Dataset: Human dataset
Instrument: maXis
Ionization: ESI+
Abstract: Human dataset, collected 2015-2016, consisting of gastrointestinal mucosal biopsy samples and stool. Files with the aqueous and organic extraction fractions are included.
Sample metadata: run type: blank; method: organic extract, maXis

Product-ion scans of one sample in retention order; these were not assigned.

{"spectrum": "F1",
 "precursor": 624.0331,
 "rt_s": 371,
 "masses": [477.9863, 540.0040, 558.0146, 622.0283],
 "heights": [5, 13, 4, 100]}

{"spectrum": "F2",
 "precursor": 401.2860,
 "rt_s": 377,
 "masses": [115.9605, 117.9587, 126.9541, 133.9693, 159.9692, 172.1333, 204.9802, 229.9217, 247.9337, 270.9227, 284.2554, 309.9564, 331.9540, 347.9903, 351.9668, 373.9607, 397.9633, 401.2857],
 "heights": [86, 47, 18, 20, 18, 38, 21, 41, 21, 19, 21, 23, 22, 21, 20, 33, 23, 100]}

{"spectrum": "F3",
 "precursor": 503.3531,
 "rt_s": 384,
 "masses": [140.1366, 158.9070, 201.8566, 223.0652, 233.8600, 248.0650, 249.0835, 254.0999, 271.1584, 312.8094, 325.8201, 390.8197, 439.2744, 443.1575, 486.6974, 488.4092, 501.4326, 503.3525],
 "heights": [7, 6, 7, 9, 11, 6, 7, 8, 7, 10, 7, 7, 9, 7, 7, 7, 10, 100]}

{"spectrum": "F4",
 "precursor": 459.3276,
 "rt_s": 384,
 "masses": [116.9769, 124.9670, 150.9797, 179.1066, 182.9849, 232.9095, 242.1273, 243.9991, 255.1086, 257.0331, 293.1034, 301.8846, 334.1759, 343.1529, 401.2353, 411.0257, 419.1190, 459.3271],
 "heights": [6, 6, 7, 6, 6, 9, 6, 6, 6, 6, 12, 6, 6, 8, 7, 6, 7, 100]}

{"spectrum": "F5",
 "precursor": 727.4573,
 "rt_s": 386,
 "masses": [149.0999, 215.1328, 217.0798, 295.1257, 299.0831, 301.1804, 345.2032, 385.7042, 421.2604, 437.7216, 445.0550, 524.8097, 564.9066, 574.1047, 578.2321, 603.4089, 634.7440, 727.4556],
 "heights": [6, 6, 7, 5, 5, 7, 5, 6, 6, 5, 5, 5, 5, 6, 5, 6, 5, 100]}

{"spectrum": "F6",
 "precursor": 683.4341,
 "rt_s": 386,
 "masses": [91.0701, 242.8484, 258.1368, 270.1021, 311.9099, 335.1322, 339.1434, 357.1417, 367.9321, 371.2262, 426.0023, 441.2721, 463.1417, 509.1178, 542.9515, 556.8235, 600.0200, 683.4318],
 "heights": [5, 5, 6, 5, 5, 5, 5, 5, 5, 5, 5, 6, 5, 5, 6, 5, 5, 100]}

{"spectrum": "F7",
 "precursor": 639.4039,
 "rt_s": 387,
 "masses": [150.1040, 171.1131, 181.0886, 184.8909, 216.8974, 237.0045, 284.2589, 293.2028, 335.1286, 341.2002, 353.1595, 370.0322, 415.9529, 457.3590, 469.2304, 487.1622, 575.8492, 639.4044],
 "heights": [7, 8, 6, 7, 6, 6, 7, 6, 7, 8, 7, 7, 9, 9, 7, 6, 7, 100]}

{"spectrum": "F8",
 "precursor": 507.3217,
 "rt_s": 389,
 "masses": [108.0457, 112.0473, 168.0336, 173.0070, 180.0291, 219.8680, 287.1328, 302.1440, 316.9118, 337.1889, 345.7761, 349.8169, 352.8535, 386.7785, 425.6986, 426.1088, 449.7960, 507.3216],
 "heights": [7, 7, 6, 6, 8, 7, 6, 6, 6, 6, 6, 7, 6, 6, 6, 7, 6, 100]}

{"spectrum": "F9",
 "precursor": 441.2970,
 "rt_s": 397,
 "masses": [109.0993, 112.0486, 142.9455, 145.9975, 163.0205, 174.9940, 182.0552, 185.8439, 189.0171, 254.0940, 306.2109, 307.2240, 315.7772, 325.8673, 360.1201, 416.1281, 438.5136, 441.3028],
 "heights": [57, 53, 54, 55, 54, 63, 55, 56, 65, 54, 58, 54, 63, 61, 56, 64, 100, 75]}

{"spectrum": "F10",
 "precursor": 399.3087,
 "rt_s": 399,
 "masses": [115.9610, 115.9841, 117.9589, 123.0991, 140.9786, 141.9953, 149.0196, 166.9274, 210.0733, 213.0427, 253.1451, 268.9221, 274.7870, 326.9817, 333.2572, 337.1384, 351.9633, 399.3093],
 "heights": [51, 14, 13, 16, 15, 13, 21, 13, 12, 13, 12, 12, 14, 16, 15, 14, 13, 100]}

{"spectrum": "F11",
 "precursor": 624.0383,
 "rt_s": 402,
 "masses": [477.9929, 540.0106, 558.0207, 622.0359],
 "heights": [6, 14, 5, 100]}

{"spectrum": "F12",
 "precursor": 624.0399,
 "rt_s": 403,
 "masses": [477.9951, 540.0129, 622.0377],
 "heights": [4, 10, 100]}

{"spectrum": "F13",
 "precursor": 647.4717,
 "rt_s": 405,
 "masses": [141.0568, 168.8932, 189.0072, 211.1268, 227.0988, 230.1466, 325.2594, 327.2270, 328.2202, 331.2161, 361.2585, 419.1325, 441.2976, 441.3339, 459.2221, 510.1403, 645.3550, 647.4731],
 "heights": [5, 5, 4, 5, 5, 6, 5, 5, 4, 5, 4, 4, 4, 4, 5, 4, 4, 100]}

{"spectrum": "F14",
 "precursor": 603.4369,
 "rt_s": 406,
 "masses": [197.0933, 227.2118, 238.2097, 240.0048, 276.8351, 279.1285, 285.8808, 289.9519, 294.0927, 351.2539, 380.9450, 393.8085, 451.1230, 483.1125, 542.8449, 601.4626, 601.5148, 603.4342],
 "heights": [6, 6, 6, 7, 7, 6, 6, 7, 6, 9, 6, 6, 7, 6, 6, 7, 11, 100]}

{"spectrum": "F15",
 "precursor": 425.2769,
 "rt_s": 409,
 "masses": [110.9947, 123.0786, 145.0905, 153.0529, 171.0014, 188.9987, 221.8723, 240.8750, 241.0848, 256.8181, 295.1845, 313.2047, 317.0899, 324.3305, 335.7197, 336.7731, 380.3094, 425.2805],
 "heights": [34, 33, 29, 33, 29, 28, 28, 30, 30, 28, 77, 67, 30, 51, 32, 30, 33, 100]}

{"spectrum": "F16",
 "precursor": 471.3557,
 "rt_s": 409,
 "masses": [111.1141, 139.0420, 164.0341, 184.9281, 202.1496, 213.9556, 222.9009, 282.1364, 309.2840, 317.1926, 325.1544, 331.2403, 379.1203, 426.2172, 469.2394, 469.2990, 469.8224, 471.3547],
 "heights": [23, 12, 13, 12, 13, 11, 12, 12, 14, 12, 11, 12, 12, 12, 19, 25, 12, 100]}

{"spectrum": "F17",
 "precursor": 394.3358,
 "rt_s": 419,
 "masses": [133.1125, 134.0928, 150.0229, 150.0642, 171.0625, 221.0341, 221.0578, 228.9080, 244.8918, 313.1927, 322.2467, 323.2546, 347.2075, 349.2217, 350.1844, 350.2254, 382.4544, 394.3366],
 "heights": [3, 17, 3, 3, 3, 3, 3, 3, 3, 3, 6, 6, 5, 3, 3, 4, 3, 100]}

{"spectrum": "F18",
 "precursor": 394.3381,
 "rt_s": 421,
 "masses": [63.9016, 106.0601, 112.9883, 134.0934, 135.0957, 145.0161, 206.8594, 268.0754, 282.2530, 303.2378, 307.7823, 322.2483, 323.2540, 324.2544, 347.2607, 347.7869, 377.1756, 394.3384],
 "heights": [1, 1, 1, 20, 2, 1, 1, 1, 1, 1, 2, 4, 5, 2, 1, 1, 1, 100]}

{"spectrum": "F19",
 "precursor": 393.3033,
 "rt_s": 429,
 "masses": [113.1092, 121.1017, 134.0935, 146.9645, 149.0235, 150.0257, 173.0130, 184.9929, 204.1258, 217.1472, 247.8971, 282.0962, 304.0350, 311.1610, 336.3583, 374.1762, 391.2084, 393.3075],
 "heights": [29, 27, 56, 30, 100, 29, 27, 38, 34, 29, 30, 28, 32, 31, 38, 27, 28, 50]}

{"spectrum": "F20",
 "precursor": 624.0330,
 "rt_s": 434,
 "masses": [477.9880, 540.0049, 558.0164, 622.0285],
 "heights": [5, 13, 4, 100]}

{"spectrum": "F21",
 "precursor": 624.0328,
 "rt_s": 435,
 "masses": [393.9691, 477.9879, 540.0048, 558.0139, 622.0284],
 "heights": [4, 5, 14, 5, 100]}

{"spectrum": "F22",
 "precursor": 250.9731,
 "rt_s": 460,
 "masses": [108.9579, 111.0260, 114.9612, 115.9598, 116.9553, 117.9595, 132.9710, 133.9682, 148.9640, 162.9111, 166.0980, 168.9229, 175.9152, 176.9185, 180.9951, 185.0054, 188.8828, 191.8752],
 "heights": [11, 11, 17, 100, 18, 23, 17, 24, 11, 12, 12, 12, 14, 14, 11, 12, 11, 11]}

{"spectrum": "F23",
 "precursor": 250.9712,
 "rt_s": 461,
 "masses": [50.0040, 114.9670, 115.9595, 117.9561, 126.0782, 133.9688, 143.9627, 162.9745, 168.9244, 169.9294, 169.9682, 172.0948, 203.8809, 207.9742, 222.8662, 225.8586, 233.1248, 248.8733],
 "heights": [10, 9, 100, 9, 8, 50, 10, 9, 10, 9, 9, 9, 10, 11, 9, 12, 9, 8]}

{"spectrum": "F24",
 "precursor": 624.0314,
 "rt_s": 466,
 "masses": [477.9877, 540.0046, 622.0285],
 "heights": [5, 13, 100]}

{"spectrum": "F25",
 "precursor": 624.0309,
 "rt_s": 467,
 "masses": [477.9877, 540.0042, 558.0148, 622.0281],
 "heights": [5, 14, 4, 100]}

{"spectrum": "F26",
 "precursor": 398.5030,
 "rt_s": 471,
 "masses": [113.9633, 114.9608, 115.9593, 117.9561, 133.9705, 227.9234, 243.9446, 247.9317, 269.9364, 295.9753, 309.9458, 331.9531, 334.9356, 347.9910, 355.9508, 373.9618, 393.9621, 395.9658],
 "heights": [17, 11, 100, 14, 19, 9, 9, 26, 8, 8, 11, 9, 11, 9, 9, 18, 10, 11]}

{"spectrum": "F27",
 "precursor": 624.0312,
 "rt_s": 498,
 "masses": [477.9871, 540.0040, 558.0135, 622.0284],
 "heights": [5, 12, 4, 100]}

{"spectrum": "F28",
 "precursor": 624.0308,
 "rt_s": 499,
 "masses": [477.9871, 540.0040, 622.0283],
 "heights": [4, 11, 100]}

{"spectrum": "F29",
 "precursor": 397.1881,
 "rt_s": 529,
 "masses": [101.9608, 113.9630, 115.9575, 125.9939, 127.9922, 133.9710, 142.0062, 186.9639, 207.9560, 229.9234, 254.9243, 269.9372, 290.0004, 316.9824, 329.9527, 331.9483, 373.9656, 393.9744],
 "heights": [12, 32, 100, 15, 12, 37, 15, 16, 16, 16, 16, 18, 18, 13, 17, 15, 17, 14]}

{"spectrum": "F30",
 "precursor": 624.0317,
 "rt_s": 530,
 "masses": [477.9871, 540.0034, 622.0281],
 "heights": [5, 11, 100]}

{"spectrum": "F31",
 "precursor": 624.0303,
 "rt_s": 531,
 "masses": [477.9867, 540.0041, 558.0142, 622.0284],
 "heights": [5, 12, 4, 100]}

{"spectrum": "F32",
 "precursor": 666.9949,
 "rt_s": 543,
 "masses": [540.0012, 622.0267, 623.0305, 624.0297],
 "heights": [11, 100, 14, 5]}

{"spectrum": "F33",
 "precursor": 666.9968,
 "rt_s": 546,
 "masses": [540.0067, 602.0207, 622.0249, 623.0280],
 "heights": [10, 5, 100, 21]}

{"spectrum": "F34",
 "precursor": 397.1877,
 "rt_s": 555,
 "masses": [113.9623, 115.9585, 117.9568, 125.9931, 133.9686, 212.9153, 228.9697, 229.9220, 243.9395, 245.9374, 248.9740, 290.9216, 311.9449, 313.2068, 313.9547, 351.9531, 373.9590, 375.9604],
 "heights": [21, 100, 13, 12, 34, 11, 14, 18, 16, 11, 13, 13, 15, 12, 12, 15, 17, 19]}

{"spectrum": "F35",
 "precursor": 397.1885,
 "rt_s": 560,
 "masses": [97.9693, 113.9616, 115.9588, 133.9697, 147.0097, 157.9706, 184.0153, 229.9211, 242.9283, 243.9410, 271.9299, 285.9430, 290.9276, 329.9542, 331.9510, 351.9569, 373.9626, 393.9633],
 "heights": [17, 30, 100, 32, 18, 18, 16, 24, 17, 28, 25, 17, 19, 17, 19, 16, 20, 28]}

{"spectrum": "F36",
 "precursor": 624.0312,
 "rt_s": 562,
 "masses": [477.9872, 540.0038, 622.0283],
 "heights": [5, 12, 100]}

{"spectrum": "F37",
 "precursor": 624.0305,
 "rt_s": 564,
 "masses": [477.9875, 540.0039, 622.0284],
 "heights": [5, 10, 100]}

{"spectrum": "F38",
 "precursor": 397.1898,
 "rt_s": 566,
 "masses": [97.9661, 115.9582, 131.9731, 133.9690, 139.8233, 154.0552, 187.9202, 243.9358, 245.9335, 247.9313, 271.9265, 309.1697, 313.9373, 316.9799, 332.9313, 373.9524, 393.0380, 393.9737],
 "heights": [17, 100, 12, 59, 15, 12, 13, 27, 16, 15, 15, 14, 12, 23, 17, 22, 14, 19]}

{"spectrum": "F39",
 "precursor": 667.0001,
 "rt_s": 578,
 "masses": [540.0081, 558.0063, 602.0112, 622.0272, 622.1664, 623.0310],
 "heights": [11, 9, 6, 100, 5, 12]}

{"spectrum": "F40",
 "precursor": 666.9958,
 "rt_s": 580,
 "masses": [393.9730, 477.9819, 540.0005, 622.0256, 623.0273],
 "heights": [5, 5, 12, 100, 16]}

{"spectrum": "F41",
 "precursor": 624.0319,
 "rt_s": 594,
 "masses": [477.9873, 540.0050, 558.0134, 622.0290],
 "heights": [4, 13, 4, 100]}

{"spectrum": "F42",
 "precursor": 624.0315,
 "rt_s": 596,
 "masses": [477.9876, 540.0042, 622.0283],
 "heights": [4, 11, 100]}

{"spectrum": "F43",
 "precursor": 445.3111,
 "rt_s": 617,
 "masses": [100.9538, 139.1053, 151.0968, 159.0070, 159.0622, 172.9667, 176.1762, 199.8528, 246.8358, 247.2107, 248.9170, 277.1185, 298.9144, 314.1288, 345.7164, 347.8079, 385.2823, 445.3089],
 "heights": [10, 13, 13, 11, 10, 11, 13, 10, 9, 11, 10, 11, 9, 9, 13, 10, 11, 100]}

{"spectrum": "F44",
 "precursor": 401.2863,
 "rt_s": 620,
 "masses": [115.9622, 116.9666, 117.9579, 126.9637, 131.9741, 133.9696, 159.9680, 229.9247, 247.9267, 283.2607, 311.9469, 333.9438, 347.9988, 355.9453, 393.9689, 397.9623, 399.3136, 401.2845],
 "heights": [88, 24, 100, 24, 27, 41, 28, 28, 32, 27, 36, 39, 29, 30, 27, 27, 25, 58]}

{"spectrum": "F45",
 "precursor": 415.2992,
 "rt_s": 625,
 "masses": [132.0989, 133.9778, 134.0595, 136.9777, 145.1048, 147.0822, 148.9832, 173.1104, 217.0465, 233.0869, 243.1077, 248.0457, 275.1166, 331.1299, 333.7649, 351.3310, 355.2091, 415.3023],
 "heights": [9, 9, 10, 9, 9, 8, 9, 9, 10, 10, 9, 8, 8, 9, 9, 9, 9, 100]}

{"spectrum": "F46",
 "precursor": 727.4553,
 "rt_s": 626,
 "masses": [149.1385, 307.2229, 321.1147, 355.8726, 374.2576, 385.0870, 398.7697, 420.6844, 428.2160, 431.1086, 444.7903, 445.8599, 451.0292, 553.2402, 556.4944, 563.8857, 643.2955, 727.4565],
 "heights": [12, 10, 10, 12, 10, 11, 10, 10, 10, 11, 10, 10, 11, 10, 11, 10, 12, 100]}

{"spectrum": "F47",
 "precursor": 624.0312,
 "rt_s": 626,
 "masses": [393.9694, 477.9882, 540.0047, 622.0284],
 "heights": [4, 4, 14, 100]}

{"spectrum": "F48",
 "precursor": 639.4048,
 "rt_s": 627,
 "masses": [149.1313, 156.0728, 181.0563, 204.8952, 280.8769, 284.8084, 306.9686, 310.8046, 326.1642, 335.1263, 352.7931, 371.7660, 380.8275, 384.7751, 427.7020, 492.9526, 636.8734, 639.4045],
 "heights": [7, 6, 10, 6, 7, 6, 7, 9, 7, 10, 7, 6, 6, 6, 6, 6, 7, 100]}

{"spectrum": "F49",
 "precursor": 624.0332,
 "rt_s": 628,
 "masses": [477.9881, 540.0048, 558.0161, 622.0285],
 "heights": [5, 13, 4, 100]}

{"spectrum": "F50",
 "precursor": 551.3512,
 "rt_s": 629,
 "masses": [142.0608, 174.1215, 195.0629, 199.0588, 218.0581, 241.1968, 274.1515, 279.8319, 301.1427, 304.2512, 402.0155, 403.0764, 451.7177, 486.0479, 494.9939, 510.9938, 520.9228, 551.3531],
 "heights": [12, 13, 11, 15, 11, 15, 12, 14, 12, 13, 12, 12, 11, 14, 11, 11, 13, 100]}

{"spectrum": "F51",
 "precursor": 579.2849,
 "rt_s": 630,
 "masses": [184.8835, 219.2053, 277.2185, 284.0917, 300.7910, 301.1382, 302.1419, 303.1328, 334.1143, 353.2045, 359.2750, 409.1828, 412.2393, 419.2145, 425.1696, 473.6901, 576.3533, 577.4281],
 "heights": [6, 7, 5, 5, 6, 100, 12, 6, 6, 6, 6, 13, 6, 7, 5, 5, 7, 6]}

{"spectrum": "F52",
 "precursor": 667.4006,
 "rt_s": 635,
 "masses": [175.0540, 270.8799, 280.1911, 302.2193, 311.2499, 370.2116, 386.7729, 447.3683, 506.2419, 515.6101, 540.0070, 571.1549, 613.1448, 613.4697, 622.0260, 623.0383, 625.0479, 667.4005],
 "heights": [11, 11, 10, 10, 13, 10, 11, 13, 10, 11, 22, 11, 11, 11, 100, 39, 19, 44]}

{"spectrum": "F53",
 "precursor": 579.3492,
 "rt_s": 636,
 "masses": [99.0811, 137.1312, 138.9951, 162.9921, 184.8867, 221.9944, 227.0909, 243.0868, 254.7433, 260.8937, 272.1147, 301.9153, 310.1567, 315.1478, 445.8979, 531.2223, 577.3777, 579.3480],
 "heights": [11, 10, 12, 10, 13, 11, 11, 10, 13, 10, 11, 10, 11, 11, 10, 10, 12, 100]}

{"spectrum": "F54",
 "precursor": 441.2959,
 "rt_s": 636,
 "masses": [132.9938, 161.1246, 189.0110, 199.0756, 213.0443, 214.8848, 253.0360, 282.1310, 286.7946, 290.8518, 293.2910, 317.7717, 344.2654, 375.8900, 379.8004, 395.3120, 439.5149, 441.3001],
 "heights": [22, 26, 27, 24, 24, 23, 27, 24, 27, 23, 23, 23, 23, 27, 30, 24, 57, 100]}

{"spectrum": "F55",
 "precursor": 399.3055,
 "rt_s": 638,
 "masses": [115.9631, 117.9598, 126.9579, 131.9724, 133.9746, 159.9813, 170.9727, 182.9876, 188.0151, 230.1178, 246.8205, 247.9335, 272.9650, 284.8928, 311.2933, 367.0330, 373.9645, 399.3065],
 "heights": [26, 13, 14, 15, 17, 11, 20, 11, 15, 12, 11, 13, 11, 13, 12, 14, 13, 100]}

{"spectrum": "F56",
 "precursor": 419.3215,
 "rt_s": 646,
 "masses": [117.0606, 131.0024, 149.0257, 149.0522, 150.0296, 151.0311, 172.1473, 216.1407, 221.1670, 223.1046, 227.0681, 243.8449, 254.1422, 270.8390, 300.9475, 301.9035, 357.2004, 417.2575],
 "heights": [5, 5, 100, 6, 12, 10, 6, 6, 6, 5, 6, 6, 5, 5, 5, 5, 5, 11]}

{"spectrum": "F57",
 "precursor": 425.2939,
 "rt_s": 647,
 "masses": [127.1118, 167.0233, 171.0047, 190.0138, 190.1728, 199.0296, 201.0141, 233.9253, 241.0598, 243.1042, 293.1722, 315.1367, 325.8157, 344.9626, 361.2024, 363.2340, 382.2451, 425.2957],
 "heights": [19, 11, 12, 10, 12, 11, 12, 10, 13, 10, 10, 10, 10, 10, 10, 10, 10, 100]}

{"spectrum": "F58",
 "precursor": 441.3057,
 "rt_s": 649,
 "masses": [133.0512, 140.0689, 160.9061, 168.0363, 171.0315, 172.0124, 175.0000, 179.1050, 189.0189, 195.1310, 234.8508, 243.2161, 247.0755, 315.1674, 316.1629, 355.2711, 401.1427, 441.3050],
 "heights": [8, 7, 7, 7, 8, 7, 8, 8, 11, 7, 8, 7, 8, 20, 14, 7, 11, 100]}

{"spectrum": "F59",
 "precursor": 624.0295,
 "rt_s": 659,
 "masses": [477.9850, 540.0024, 558.0098, 622.0252],
 "heights": [5, 11, 4, 100]}

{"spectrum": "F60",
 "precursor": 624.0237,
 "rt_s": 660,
 "masses": [477.9824, 539.9980, 558.0079, 622.0209],
 "heights": [5, 13, 5, 100]}

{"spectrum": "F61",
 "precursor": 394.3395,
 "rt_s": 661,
 "masses": [134.0946, 148.1066, 149.0224, 161.0921, 206.1131, 206.1520, 208.0601, 236.1765, 269.2037, 311.9931, 313.1177, 322.2462, 323.2583, 329.6586, 346.0037, 385.3316, 390.2678, 394.3398],
 "heights": [23, 2, 4, 2, 2, 3, 2, 2, 3, 2, 2, 5, 6, 2, 3, 2, 2, 100]}

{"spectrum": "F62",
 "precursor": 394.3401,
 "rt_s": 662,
 "masses": [61.9466, 134.0942, 135.0983, 144.9950, 163.0938, 174.9840, 184.9798, 185.0073, 198.9885, 209.0761, 310.1696, 322.2510, 323.2544, 324.2595, 329.2288, 337.1605, 349.2314, 394.3404],
 "heights": [2, 20, 2, 2, 2, 2, 2, 2, 2, 2, 2, 4, 7, 2, 2, 2, 2, 100]}

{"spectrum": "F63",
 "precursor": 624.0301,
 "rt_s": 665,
 "masses": [393.9699, 475.9910, 477.9861, 540.0032, 558.0131, 622.0265],
 "heights": [5, 4, 6, 14, 4, 100]}

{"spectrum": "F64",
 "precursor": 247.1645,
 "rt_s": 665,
 "masses": [75.9669, 107.0644, 118.1423, 124.0861, 125.0919, 136.0597, 146.0950, 148.0847, 152.0850, 162.0210, 165.1140, 173.1387, 177.9929, 186.0867, 189.1185, 191.0876, 206.1342, 245.1389],
 "heights": [16, 8, 10, 100, 19, 11, 9, 43, 8, 7, 27, 10, 12, 11, 12, 7, 7, 10]}

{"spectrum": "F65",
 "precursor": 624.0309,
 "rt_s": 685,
 "masses": [477.9875, 540.0049, 558.0156, 622.0285],
 "heights": [5, 14, 4, 100]}

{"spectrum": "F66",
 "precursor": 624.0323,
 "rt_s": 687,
 "masses": [477.9881, 540.0056, 558.0155, 622.0284],
 "heights": [5, 13, 4, 100]}

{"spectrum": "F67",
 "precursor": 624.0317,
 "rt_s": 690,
 "masses": [477.9880, 540.0045, 558.0160, 622.0284],
 "heights": [7, 14, 4, 100]}

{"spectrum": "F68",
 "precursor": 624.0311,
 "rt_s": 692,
 "masses": [475.9912, 477.9878, 540.0048, 558.0148, 622.0286],
 "heights": [4, 5, 13, 4, 100]}

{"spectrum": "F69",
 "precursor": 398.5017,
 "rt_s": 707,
 "masses": [113.9648, 114.9605, 115.9589, 117.9581, 125.9632, 131.9750, 133.9691, 151.9816, 157.9741, 229.9201, 247.9295, 311.9463, 331.9538, 333.9489, 353.9546, 375.9630, 393.9735, 395.9655],
 "heights": [15, 14, 100, 9, 8, 11, 21, 9, 13, 12, 17, 9, 13, 9, 11, 9, 11, 10]}

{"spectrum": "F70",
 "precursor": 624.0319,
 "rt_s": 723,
 "masses": [477.9872, 540.0047, 558.0148, 622.0284],
 "heights": [5, 11, 4, 100]}

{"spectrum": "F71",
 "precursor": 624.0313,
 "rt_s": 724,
 "masses": [477.9884, 540.0038, 558.0143, 622.0289],
 "heights": [5, 13, 4, 100]}

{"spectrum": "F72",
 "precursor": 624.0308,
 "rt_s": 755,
 "masses": [477.9875, 540.0044, 558.0138, 622.0284],
 "heights": [5, 13, 4, 100]}

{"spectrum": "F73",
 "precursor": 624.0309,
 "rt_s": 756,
 "masses": [477.9872, 540.0042, 622.0281],
 "heights": [4, 11, 100]}

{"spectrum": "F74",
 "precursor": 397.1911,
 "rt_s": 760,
 "masses": [97.9673, 113.9625, 115.9590, 133.9692, 170.0000, 205.9632, 229.9181, 243.9366, 247.9336, 309.9520, 311.8703, 313.2043, 319.1849, 329.9545, 331.9566, 353.9538, 373.9655, 393.9682],
 "heights": [14, 32, 100, 33, 12, 15, 27, 13, 21, 12, 12, 13, 12, 14, 20, 11, 25, 16]}
